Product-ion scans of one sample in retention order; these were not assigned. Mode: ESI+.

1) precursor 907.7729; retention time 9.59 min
135.004 4
139.079 5
158.958 11
175.955 4
200.948 10
216.919 10
218.924 5
226.953 100
294.939 8
312.038 4
325.212 4
336.901 8
352.903 4
362.845 4
362.928 36
364.930 4
365.968 4
378.823 4
430.909 18
431.915 5
466.887 5
498.879 5
506.829 4
507.122 4
566.886 5
625.516 4
634.462 4
634.720 4
775.624 5
907.777 16

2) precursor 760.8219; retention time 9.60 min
158.965 12
176.058 4
184.084 5
200.950 21
216.897 10
216.924 36
218.897 4
218.925 16
226.951 100
227.953 6
242.915 4
284.892 4
286.919 5
352.842 6
352.899 8
353.900 4
354.885 11
354.980 4
355.067 4
362.942 6
420.880 4
430.906 4
490.868 6
633.495 5

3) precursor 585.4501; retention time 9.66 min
158.962 5
176.053 4
184.878 4
200.957 6
209.114 6
216.914 4
226.944 11
243.939 7
244.970 4
322.194 4
322.237 18
331.149 5
331.223 32
511.362 5
529.259 4
529.378 6
585.448 100

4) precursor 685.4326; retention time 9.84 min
685.161 1
685.433 100

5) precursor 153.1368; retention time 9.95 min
96.081 10
153.138 100

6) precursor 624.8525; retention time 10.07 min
99.996 4
158.960 23
159.952 4
167.915 4
200.946 14
204.973 4
207.044 4
216.924 51
217.927 8
218.914 11
226.924 14
226.953 48
238.928 4
286.999 4
287.962 5
294.930 7
331.958 4
339.049 4
350.222 4
351.952 7
352.894 6
393.957 7
456.974 5
457.978 5
475.992 7
477.969 7
540.005 17
541.008 6
559.013 4
621.799 4
621.871 6
622.026 100
622.936 5
623.033 17

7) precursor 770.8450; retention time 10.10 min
158.962 20
200.952 7
216.923 5
226.950 100
227.964 3
228.961 3
294.939 6
362.892 6
362.925 11
430.909 7
484.929 3
685.427 3

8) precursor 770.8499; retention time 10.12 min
158.965 15
177.019 2
204.905 2
216.905 2
216.927 3
226.950 100
227.954 2
294.939 12
362.919 12
430.912 7
553.460 3

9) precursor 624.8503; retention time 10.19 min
148.936 4
148.976 4
151.022 4
158.964 20
172.029 4
200.950 5
216.926 34
218.916 14
226.950 37
227.964 6
248.873 4
270.008 4
291.914 6
308.927 3
311.249 5
351.964 4
362.928 4
393.965 10
414.959 4
423.022 4
475.993 7
540.001 12
541.012 5
542.032 4
558.035 4
622.030 100
623.029 22

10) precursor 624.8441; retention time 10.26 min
158.960 19
194.962 4
200.947 10
203.966 4
216.874 7
216.921 25
218.920 8
226.951 56
269.938 4
290.927 5
291.952 6
352.899 5
391.966 4
393.966 5
475.948 4
477.975 8
539.993 17
621.813 3
622.028 100
623.032 21

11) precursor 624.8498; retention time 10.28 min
158.964 22
200.947 6
216.925 29
218.915 4
226.947 41
265.951 5
284.018 4
289.942 6
294.938 3
321.139 5
331.958 6
352.985 3
354.884 3
413.989 4
415.978 6
455.952 3
457.961 4
475.996 5
477.983 8
478.959 3
539.958 3
540.005 17
540.977 3
541.019 4
558.016 9
621.909 4
622.027 100
622.903 3
623.026 17

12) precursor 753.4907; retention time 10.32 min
149.014 3
158.965 3
216.923 5
218.924 3
226.947 13
344.069 3
352.909 3
385.077 3
617.343 3
617.514 100
618.435 4
618.519 27
619.519 7

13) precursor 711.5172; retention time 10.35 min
158.964 8
200.954 8
216.923 7
226.951 14
327.199 6
328.233 5
643.434 10
643.523 100
644.511 22
645.493 9
645.553 10

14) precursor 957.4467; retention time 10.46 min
156.969 4
158.965 36
200.944 5
222.079 6
226.949 100
227.949 9
294.943 20
352.887 6
362.913 5
482.001 4
543.086 4
614.821 4
617.505 8
955.725 4

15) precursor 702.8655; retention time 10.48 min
148.024 2
158.961 23
176.020 3
200.937 4
200.954 4
226.951 100
227.962 4
228.966 5
230.972 3
294.938 10
295.189 2
362.931 12
430.913 3

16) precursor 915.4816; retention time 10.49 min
158.964 54
200.935 5
216.921 11
218.917 6
226.952 100
270.970 6
294.940 8
299.105 4
336.935 5
362.920 6
379.885 4
498.896 4

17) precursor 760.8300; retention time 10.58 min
135.004 5
158.958 12
200.926 6
216.881 4
216.920 55
217.927 6
218.920 13
226.881 6
226.906 5
226.950 100
270.896 4
286.996 4
294.937 10
352.888 14
362.907 6
498.889 5
757.590 5

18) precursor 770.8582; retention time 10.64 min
158.932 5
158.965 17
216.923 5
226.874 3
226.950 100
227.958 6
229.939 2
294.935 8
313.271 2
362.875 3
362.920 15
363.929 3
430.911 6
499.903 3

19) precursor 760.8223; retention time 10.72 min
101.076 7
135.007 7
158.963 27
159.968 6
162.053 6
184.060 5
200.950 17
216.920 45
218.912 23
226.881 5
226.913 9
226.949 100
227.949 11
285.009 5
294.913 7
294.937 10
352.890 16
355.154 6
362.921 15
420.846 9
421.226 17
430.910 7
505.348 8
573.465 5
714.375 5

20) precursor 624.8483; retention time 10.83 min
134.018 5
147.124 5
158.963 18
216.920 15
226.950 34
267.928 4
283.027 4
294.934 6
311.305 6
328.009 4
331.930 5
343.259 5
352.905 5
373.967 4
455.978 5
456.998 5
477.972 5
478.019 10
478.996 4
539.934 4
540.008 22
540.996 6
622.028 100
623.041 28

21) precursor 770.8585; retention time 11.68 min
158.964 19
226.951 100
227.954 4
294.943 8
298.019 2
362.925 14
430.905 3
498.883 2

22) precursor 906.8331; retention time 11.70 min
156.972 3
158.963 14
160.034 2
162.046 2
200.951 4
226.953 100
227.961 8
228.948 3
243.942 2
294.938 15
298.026 2
362.927 34
363.917 3
430.913 33
431.919 3
498.909 5
566.894 5
634.875 4
841.701 2

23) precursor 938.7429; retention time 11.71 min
158.961 8
161.018 8
200.948 11
226.953 100
243.938 11
270.974 6
294.943 13
324.889 10
362.867 10
362.921 28
430.915 18
463.207 6
464.981 5
597.016 6

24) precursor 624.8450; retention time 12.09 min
158.965 13
176.059 3
200.953 11
216.921 28
217.926 6
218.045 3
218.845 3
218.893 5
218.924 6
226.912 5
226.951 68
227.949 3
284.902 5
290.884 3
310.989 3
331.945 3
352.910 5
354.984 3
391.982 4
393.972 7
413.975 5
417.805 3
421.228 4
455.968 5
457.002 4
476.001 5
477.995 14
540.004 20
557.999 4
558.037 7
622.027 100
623.033 18

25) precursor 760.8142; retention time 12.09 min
158.962 35
184.072 10
200.949 24
216.920 62
218.089 5
218.920 11
226.948 100
227.949 9
228.956 6
270.968 7
283.868 5
294.937 15
295.946 5
336.938 8
352.898 18
352.951 6
354.961 6
362.922 17
420.859 10
422.873 8
474.276 5
554.887 5

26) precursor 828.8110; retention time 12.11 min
135.005 5
158.971 17
200.951 26
210.969 5
216.869 6
216.921 49
218.922 20
226.947 100
227.954 5
270.973 7
281.003 7
284.904 7
294.941 13
317.908 5
336.920 4
338.915 5
352.894 20
354.887 8
362.892 7
362.923 15
388.871 4
420.839 6
420.890 22
421.873 5
422.882 9
430.907 9
526.252 5

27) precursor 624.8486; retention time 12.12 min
158.961 28
167.018 4
200.951 24
216.915 33
218.911 7
219.009 4
226.949 52
282.923 4
289.948 5
290.937 4
311.938 4
336.925 5
351.945 4
351.974 5
352.904 5
393.978 6
411.977 9
477.918 5
477.958 4
477.994 13
540.011 15
541.014 4
558.017 5
621.939 9
622.028 100
623.031 25

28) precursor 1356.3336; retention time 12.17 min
101.069 13
158.959 10
226.950 85
243.944 7
294.938 12
472.901 13
540.883 6
608.893 9
676.875 7
744.836 6
744.873 6
812.815 6
812.871 6
829.811 5
878.768 6
1017.659 6
1017.783 7
1048.190 6
1356.342 100

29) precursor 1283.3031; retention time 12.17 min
158.957 13
200.946 5
226.902 8
226.950 76
294.892 4
294.940 6
336.908 6
362.915 6
363.933 5
430.914 4
447.906 5
488.868 4
498.897 9
532.859 5
600.846 6
666.853 4
674.809 5
685.758 4
806.522 6
822.446 5
932.759 6
942.467 5
1281.148 8
1281.209 17
1281.312 50
1283.317 100

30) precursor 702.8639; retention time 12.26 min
158.962 21
226.951 100
227.952 3
294.935 3
362.924 12
430.913 5

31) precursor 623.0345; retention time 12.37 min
226.953 6
246.921 5
247.935 6
267.941 7
268.991 9
280.880 6
287.943 12
288.931 6
289.946 12
290.907 8
291.930 5
311.948 11
329.954 6
331.953 13
333.947 9
351.959 9
352.954 5
373.968 5
393.967 30
413.974 20
415.974 17
416.966 6
455.989 20
457.984 9
475.994 30
477.911 8
477.989 58
478.977 10
539.734 5
540.006 93
541.001 17
557.867 5
558.018 33
559.008 5
602.017 5
623.033 100

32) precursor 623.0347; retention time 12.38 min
125.992 5
145.992 4
182.972 4
204.979 3
245.938 3
280.889 5
287.948 4
289.939 11
290.926 5
291.938 9
311.954 4
329.958 5
331.950 12
351.954 8
352.945 4
353.939 5
391.966 7
393.976 22
411.982 5
413.976 18
415.967 13
416.958 4
433.979 4
455.983 14
457.986 8
475.932 4
475.991 16
477.987 52
478.971 6
479.015 4
539.845 3
540.009 86
541.004 16
557.835 3
558.017 32
623.036 100

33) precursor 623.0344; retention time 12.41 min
125.988 5
247.933 5
248.981 4
268.985 4
269.938 5
287.938 3
289.942 6
290.925 8
291.938 4
292.919 5
309.952 3
311.946 4
331.950 9
336.941 3
351.960 12
352.934 5
353.949 5
391.963 3
393.969 22
394.968 6
395.945 4
395.973 8
413.978 14
415.962 13
455.994 16
457.985 7
475.992 17
477.990 34
478.971 7
494.000 4
540.011 100
541.015 12
557.950 4
558.011 23
602.035 4
623.030 71

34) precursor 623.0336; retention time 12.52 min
204.967 5
269.937 6
287.949 7
289.936 7
290.925 7
291.940 6
309.950 5
311.943 5
329.958 5
331.952 14
351.961 8
352.949 5
353.956 6
373.964 5
393.963 22
395.967 5
411.976 5
413.974 16
415.974 19
455.988 27
457.986 7
475.928 5
475.994 23
477.000 4
477.988 46
478.979 5
494.002 5
539.880 5
540.007 100
541.005 15
558.017 32
559.020 6
623.033 100

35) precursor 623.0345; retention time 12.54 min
125.989 4
204.976 4
247.932 3
267.936 4
269.934 5
287.945 5
289.943 10
290.004 3
290.930 4
291.939 3
331.950 12
332.935 4
333.947 3
349.968 5
351.960 9
353.950 5
354.938 3
373.953 4
393.968 22
395.966 4
411.986 3
413.977 13
415.972 19
455.984 17
457.989 6
475.996 21
477.987 36
478.970 4
478.989 5
540.005 100
541.006 13
558.018 31
559.017 4
602.036 3
623.032 94

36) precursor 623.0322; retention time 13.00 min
125.988 5
204.974 4
245.935 4
269.936 5
287.948 5
289.939 7
291.938 4
329.958 4
331.952 14
351.960 8
352.945 4
353.949 4
371.966 4
373.961 4
391.975 4
393.973 23
413.975 14
415.970 12
416.955 3
455.989 22
457.984 6
475.992 21
477.988 41
478.981 4
540.006 100
541.010 12
558.017 36
623.032 91

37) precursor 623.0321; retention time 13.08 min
125.990 7
245.937 4
269.935 5
287.944 5
289.944 9
290.925 6
291.934 4
311.948 4
329.959 5
331.954 14
333.949 4
351.957 9
352.942 4
353.952 5
373.968 4
391.973 4
393.969 24
395.963 5
413.975 15
415.971 13
455.984 23
457.980 8
475.995 25
477.989 43
478.983 4
540.006 97
541.006 13
558.017 36
559.026 5
623.033 100

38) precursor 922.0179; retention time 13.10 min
293.918 3
301.128 3
302.108 4
302.145 4
622.034 4
922.013 100

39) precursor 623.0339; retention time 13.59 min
125.989 5
245.938 3
269.934 4
287.945 6
289.941 8
290.927 7
291.942 4
292.925 4
329.957 5
331.953 11
349.965 4
351.963 9
352.943 3
353.954 5
373.957 4
393.971 27
395.965 4
413.974 17
415.973 19
455.986 20
457.985 7
475.993 24
477.990 46
478.982 5
540.006 100
541.011 13
558.018 38
559.024 4
623.032 93

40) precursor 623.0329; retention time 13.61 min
125.990 5
245.937 3
247.932 3
269.935 4
287.947 4
289.941 6
290.931 4
291.935 5
292.924 3
311.950 4
329.957 5
331.953 12
333.948 4
349.964 3
351.961 10
353.949 5
373.958 5
393.970 22
395.971 3
413.979 14
415.969 14
455.988 20
457.976 7
475.995 24
477.988 41
478.989 5
540.006 100
541.008 10
558.016 35
559.015 4
623.033 89

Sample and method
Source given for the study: animalia
MS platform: maXis
Preparation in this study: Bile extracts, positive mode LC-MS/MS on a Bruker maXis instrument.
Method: positive mode LC-MS/MS, maXis
Material: bile
Data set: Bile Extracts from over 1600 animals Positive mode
